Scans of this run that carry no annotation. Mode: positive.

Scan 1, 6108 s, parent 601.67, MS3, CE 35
196.288 | 159; 225.128 | 310; 246.219 | 291; 263.295 | 999; 264.530 | 87; 265.310 | 990; 274.425 | 138; 301.159 | 311; 319.248 | 677; 321.762 | 159; 323.014 | 240; 348.748 | 169

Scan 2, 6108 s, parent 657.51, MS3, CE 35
184.137 | 26; 474.381 | 85; 474.995 | 45; 553.511 | 55; 598.404 | 999; 599.115 | 51; 620.572 | 24

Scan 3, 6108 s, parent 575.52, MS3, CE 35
163.132 | 37; 173.096 | 85; 174.948 | 199; 177.344 | 47; 185.296 | 27; 189.190 | 125; 193.141 | 24; 203.187 | 83; 217.059 | 22; 221.286 | 22; 227.162 | 60; 235.276 | 55; 237.375 | 27; 239.126 | 669; 245.127 | 62; 246.927 | 60; 249.108 | 30; 251.245 | 32; 255.139 | 50; 261.222 | 73; 263.215 | 999; 265.429 | 62; 271.526 | 51; 295.249 | 56; 301.451 | 82; 313.403 | 167; 319.283 | 503; 321.344 | 43; 335.377 | 70; 337.261 | 29; 361.599 | 36; 389.365 | 44; 465.269 | 49; 483.749 | 43; 501.549 | 360; 503.323 | 22

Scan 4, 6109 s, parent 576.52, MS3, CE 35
163.288 | 31; 171.264 | 27; 175.212 | 63; 177.211 | 74; 189.243 | 41; 191.104 | 37; 193.136 | 23; 199.092 | 72; 201.027 | 39; 203.191 | 25; 210.744 | 31; 217.158 | 37; 221.096 | 41; 227.243 | 28; 235.269 | 122; 238.987 | 493; 245.241 | 230; 247.494 | 23; 249.445 | 93; 255.324 | 24; 263.215 | 999; 265.281 | 61; 283.427 | 92; 291.146 | 44; 295.199 | 53; 297.292 | 91; 301.247 | 55; 313.382 | 127; 319.279 | 788; 335.318 | 24; 337.196 | 26; 375.621 | 41; 483.593 | 74; 501.432 | 168; 519.492 | 84

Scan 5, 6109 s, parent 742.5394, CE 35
601.610 | 999

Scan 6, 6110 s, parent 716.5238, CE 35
575.522 | 999

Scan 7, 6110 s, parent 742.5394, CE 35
601.767 | 216; 602.552 | 999

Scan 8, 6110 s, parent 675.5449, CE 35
337.367 | 35; 342.274 | 25; 343.171 | 37; 410.033 | 21; 419.296 | 36; 493.542 | 28; 534.544 | 90; 558.524 | 21; 569.531 | 25; 582.128 | 28; 587.537 | 59; 598.391 | 24; 606.525 | 31; 643.520 | 44; 657.456 | 999; 658.230 | 25

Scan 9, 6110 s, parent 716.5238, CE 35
575.535 | 999; 576.577 | 62; 699.302 | 23

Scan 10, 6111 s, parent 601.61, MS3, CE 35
170.721 | 23; 175.311 | 99; 177.123 | 46; 189.313 | 49; 191.132 | 23; 205.073 | 63; 230.834 | 27; 234.741 | 20; 235.455 | 65; 243.211 | 107; 245.400 | 193; 247.252 | 242; 251.218 | 29; 263.000 | 178; 263.662 | 23; 265.252 | 999; 273.253 | 53; 279.135 | 22; 283.441 | 81; 285.462 | 24; 291.221 | 22; 319.362 | 544; 321.405 | 278; 323.190 | 48; 335.456 | 49; 339.251 | 133; 347.528 | 86; 397.628 | 20; 491.783 | 63; 509.657 | 138; 527.649 | 295; 545.384 | 77; 583.528 | 35

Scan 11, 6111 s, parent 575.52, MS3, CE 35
171.206 | 41; 175.238 | 148; 177.215 | 62; 185.177 | 22; 187.290 | 62; 189.270 | 60; 197.075 | 41; 207.069 | 37; 217.270 | 68; 221.012 | 33; 227.165 | 61; 237.232 | 61; 239.176 | 495; 243.220 | 26; 245.252 | 160; 247.082 | 90; 249.198 | 113; 263.287 | 999; 265.312 | 110; 281.223 | 54; 295.187 | 114; 297.447 | 131; 301.180 | 101; 313.466 | 141; 319.357 | 581; 335.506 | 48; 337.301 | 35; 371.287 | 23; 385.043 | 61; 403.923 | 23; 459.586 | 30; 483.541 | 45; 501.611 | 503; 519.526 | 70; 547.760 | 31; 557.601 | 33

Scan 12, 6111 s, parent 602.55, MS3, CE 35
175.417 | 170; 176.891 | 240; 179.070 | 627; 185.048 | 199; 188.427 | 516; 207.002 | 272; 209.469 | 177; 248.384 | 771; 249.221 | 229; 263.367 | 538; 265.192 | 244; 266.348 | 178; 284.986 | 573; 319.319 | 709; 320.470 | 999; 321.267 | 519; 322.329 | 201; 323.883 | 258; 326.273 | 485; 339.583 | 313; 340.377 | 320; 528.379 | 239; 584.697 | 484

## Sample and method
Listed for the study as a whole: food metagenome, blank sample
Instrument: LTQ-FT (Thermo Fisher Scientific)
This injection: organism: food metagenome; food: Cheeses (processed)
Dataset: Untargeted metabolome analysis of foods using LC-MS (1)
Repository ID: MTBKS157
